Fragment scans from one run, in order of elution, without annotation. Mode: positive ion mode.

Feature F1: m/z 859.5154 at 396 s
m/z 184.0716 intensidad 49
m/z 311.2577 intensidad 84
m/z 333.1346 intensidad 44
m/z 337.2635 intensidad 42
m/z 441.3311 intensidad 45
m/z 456.3139 intensidad 56
m/z 481.2273 intensidad 54
m/z 549.2681 intensidad 100
m/z 551.3031 intensidad 76
m/z 552.2773 intensidad 45
m/z 553.3201 intensidad 58
m/z 622.0279 intensidad 57
m/z 857.4696 intensidad 43

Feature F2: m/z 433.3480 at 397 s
m/z 105.0706 intensidad 4
m/z 113.0598 intensidad 4
m/z 121.1005 intensidad 4
m/z 135.1159 intensidad 3
m/z 145.0987 intensidad 4
m/z 147.1165 intensidad 9
m/z 149.1334 intensidad 3
m/z 151.0759 intensidad 3
m/z 159.1154 intensidad 7
m/z 161.1322 intensidad 51
m/z 162.1354 intensidad 8
m/z 163.1102 intensidad 5
m/z 173.1312 intensidad 6
m/z 201.1652 intensidad 3
m/z 213.1643 intensidad 3
m/z 227.1816 intensidad 4
m/z 253.1971 intensidad 3
m/z 255.2098 intensidad 50
m/z 256.2165 intensidad 10
m/z 273.2217 intensidad 100
m/z 274.2258 intensidad 17
m/z 415.3206 intensidad 7

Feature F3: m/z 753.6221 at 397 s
m/z 109.1005 intensidad 5
m/z 135.1161 intensidad 6
m/z 149.1310 intensidad 10
m/z 163.1478 intensidad 12
m/z 177.1628 intensidad 8
m/z 195.1384 intensidad 10
m/z 205.1561 intensidad 6
m/z 209.1534 intensidad 12
m/z 223.1671 intensidad 5
m/z 231.2110 intensidad 6
m/z 235.1758 intensidad 4
m/z 245.2279 intensidad 6
m/z 249.1831 intensidad 14
m/z 263.2003 intensidad 11
m/z 277.2169 intensidad 4
m/z 289.2171 intensidad 4
m/z 323.2745 intensidad 14
m/z 324.2766 intensidad 6
m/z 341.2856 intensidad 17
m/z 342.2903 intensidad 7
m/z 359.2946 intensidad 100
m/z 360.2980 intensidad 23

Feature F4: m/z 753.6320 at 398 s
m/z 135.1159 intensidad 8
m/z 149.1318 intensidad 12
m/z 163.1472 intensidad 11
m/z 177.1639 intensidad 8
m/z 181.1221 intensidad 5
m/z 191.1785 intensidad 5
m/z 195.1378 intensidad 13
m/z 203.1789 intensidad 4
m/z 205.1583 intensidad 4
m/z 209.1536 intensidad 7
m/z 223.1697 intensidad 4
m/z 231.2104 intensidad 4
m/z 235.1694 intensidad 4
m/z 245.2261 intensidad 6
m/z 249.1851 intensidad 11
m/z 263.2010 intensidad 9
m/z 277.2171 intensidad 4
m/z 323.2735 intensidad 12
m/z 341.2833 intensidad 19
m/z 342.2877 intensidad 5
m/z 359.2947 intensidad 100
m/z 360.2975 intensidad 29

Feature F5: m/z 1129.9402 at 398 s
m/z 149.1321 intensidad 3
m/z 163.1479 intensidad 2
m/z 169.1218 intensidad 2
m/z 177.1644 intensidad 2
m/z 191.1790 intensidad 2
m/z 195.1380 intensidad 3
m/z 209.1534 intensidad 3
m/z 223.1689 intensidad 3
m/z 237.1851 intensidad 2
m/z 245.2264 intensidad 3
m/z 249.1849 intensidad 3
m/z 263.2005 intensidad 3
m/z 323.2732 intensidad 5
m/z 341.2847 intensidad 15
m/z 342.2878 intensidad 4
m/z 359.2946 intensidad 100
m/z 360.2984 intensidad 26
m/z 361.3014 intensidad 3

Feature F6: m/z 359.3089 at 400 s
m/z 93.0690 intensidad 20
m/z 95.0851 intensidad 44
m/z 107.0851 intensidad 63
m/z 109.1007 intensidad 37
m/z 119.0852 intensidad 16
m/z 121.1005 intensidad 68
m/z 123.1158 intensidad 15
m/z 133.1010 intensidad 23
m/z 135.1165 intensidad 100
m/z 145.1005 intensidad 13
m/z 147.1167 intensidad 24
m/z 149.1323 intensidad 62
m/z 161.1324 intensidad 24
m/z 163.1117 intensidad 13
m/z 163.1485 intensidad 31
m/z 175.1479 intensidad 21
m/z 177.1265 intensidad 18
m/z 177.1637 intensidad 17
m/z 181.1212 intensidad 13
m/z 189.1639 intensidad 21
m/z 195.1374 intensidad 22
m/z 203.1794 intensidad 15

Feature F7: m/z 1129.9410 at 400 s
m/z 149.1320 intensidad 3
m/z 163.1479 intensidad 3
m/z 169.1221 intensidad 3
m/z 177.1638 intensidad 3
m/z 191.1793 intensidad 2
m/z 195.1379 intensidad 4
m/z 209.1532 intensidad 3
m/z 223.1699 intensidad 3
m/z 237.1850 intensidad 2
m/z 245.2262 intensidad 2
m/z 249.1856 intensidad 3
m/z 263.2011 intensidad 3
m/z 323.2732 intensidad 5
m/z 341.2840 intensidad 14
m/z 342.2874 intensidad 4
m/z 359.2945 intensidad 100
m/z 360.2977 intensidad 24
m/z 361.3008 intensidad 3

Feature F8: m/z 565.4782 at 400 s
m/z 109.0994 intensidad 9
m/z 121.0981 intensidad 13
m/z 123.1166 intensidad 9
m/z 135.1168 intensidad 22
m/z 149.1313 intensidad 37
m/z 161.1340 intensidad 8
m/z 163.1487 intensidad 23
m/z 177.1630 intensidad 18
m/z 181.1211 intensidad 11
m/z 189.1654 intensidad 9
m/z 191.1765 intensidad 9
m/z 195.1374 intensidad 30
m/z 203.1780 intensidad 10
m/z 209.1536 intensidad 10
m/z 235.1683 intensidad 8
m/z 245.2278 intensidad 10
m/z 249.1864 intensidad 18
m/z 263.2009 intensidad 14
m/z 323.2743 intensidad 23
m/z 341.2842 intensidad 17
m/z 359.2942 intensidad 100
m/z 360.3004 intensidad 30

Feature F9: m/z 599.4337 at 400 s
m/z 135.0785 intensidad 6
m/z 145.1020 intensidad 6
m/z 147.0801 intensidad 11
m/z 151.0770 intensidad 8
m/z 159.1180 intensidad 9
m/z 163.1115 intensidad 5
m/z 165.0907 intensidad 45
m/z 166.0946 intensidad 8
m/z 171.1170 intensidad 5
m/z 183.1166 intensidad 12
m/z 191.1054 intensidad 6
m/z 203.1417 intensidad 26
m/z 211.1475 intensidad 5
m/z 221.1539 intensidad 100
m/z 222.1564 intensidad 13
m/z 247.1692 intensidad 17
m/z 287.1995 intensidad 14
m/z 311.2024 intensidad 5
m/z 327.2297 intensidad 7
m/z 391.2628 intensidad 5
m/z 419.2935 intensidad 8
m/z 427.2868 intensidad 7

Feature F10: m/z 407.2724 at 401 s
m/z 109.1016 intensidad 12
m/z 113.0003 intensidad 65
m/z 151.9827 intensidad 5
m/z 157.0959 intensidad 6
m/z 169.0262 intensidad 100
m/z 207.0291 intensidad 5
m/z 211.1044 intensidad 6
m/z 223.0382 intensidad 5
m/z 223.0626 intensidad 14
m/z 225.0446 intensidad 29
m/z 226.0419 intensidad 7
m/z 227.0379 intensidad 6
m/z 281.0570 intensidad 5
m/z 299.0529 intensidad 7
m/z 299.0692 intensidad 8
m/z 300.0678 intensidad 8
m/z 397.2456 intensidad 7

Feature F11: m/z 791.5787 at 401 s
m/z 97.1025 intensidad 2
m/z 135.1168 intensidad 4
m/z 149.0982 intensidad 2
m/z 155.0738 intensidad 2
m/z 177.1638 intensidad 4
m/z 184.0753 intensidad 4
m/z 277.1821 intensidad 2
m/z 307.2276 intensidad 3
m/z 335.2509 intensidad 5
m/z 359.2993 intensidad 2
m/z 397.2363 intensidad 2
m/z 415.2551 intensidad 15
m/z 416.2535 intensidad 4
m/z 433.2619 intensidad 43
m/z 434.2646 intensidad 7
m/z 451.2729 intensidad 100
m/z 452.2755 intensidad 35
m/z 453.2510 intensidad 2
m/z 469.2882 intensidad 3
m/z 474.2734 intensidad 3
m/z 777.5621 intensidad 3
m/z 789.4401 intensidad 4

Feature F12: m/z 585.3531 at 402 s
m/z 95.0855 intensidad 8
m/z 97.1003 intensidad 7
m/z 103.0750 intensidad 3
m/z 109.1022 intensidad 7
m/z 111.1145 intensidad 8
m/z 123.1114 intensidad 4
m/z 137.1348 intensidad 3
m/z 165.1615 intensidad 3
m/z 179.1796 intensidad 2
m/z 190.9965 intensidad 3
m/z 209.0106 intensidad 4
m/z 249.2523 intensidad 5
m/z 267.2684 intensidad 49
m/z 268.2687 intensidad 15
m/z 285.2799 intensidad 12
m/z 286.2847 intensidad 5
m/z 303.2903 intensidad 4
m/z 341.3046 intensidad 100
m/z 342.3071 intensidad 21
m/z 343.3144 intensidad 4
m/z 464.1404 intensidad 2
m/z 558.0142 intensidad 8

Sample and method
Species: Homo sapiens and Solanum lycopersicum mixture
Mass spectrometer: maXis
Study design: Benchmark dataset of defined mixtures of four extracts (NIST human serum, two human fecal samples, tomato seedling) at different ratios, run in triplicate. Three chromatographic conditions were run on a qTOF to test ordination methods.
This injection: extract: 70/30 methanol/water, SPE Oasis HLB; material: mixture of human serum (NIST SRM 1950), human fecal extracts and tomato seedling extract; serum percent: 0
Dataset: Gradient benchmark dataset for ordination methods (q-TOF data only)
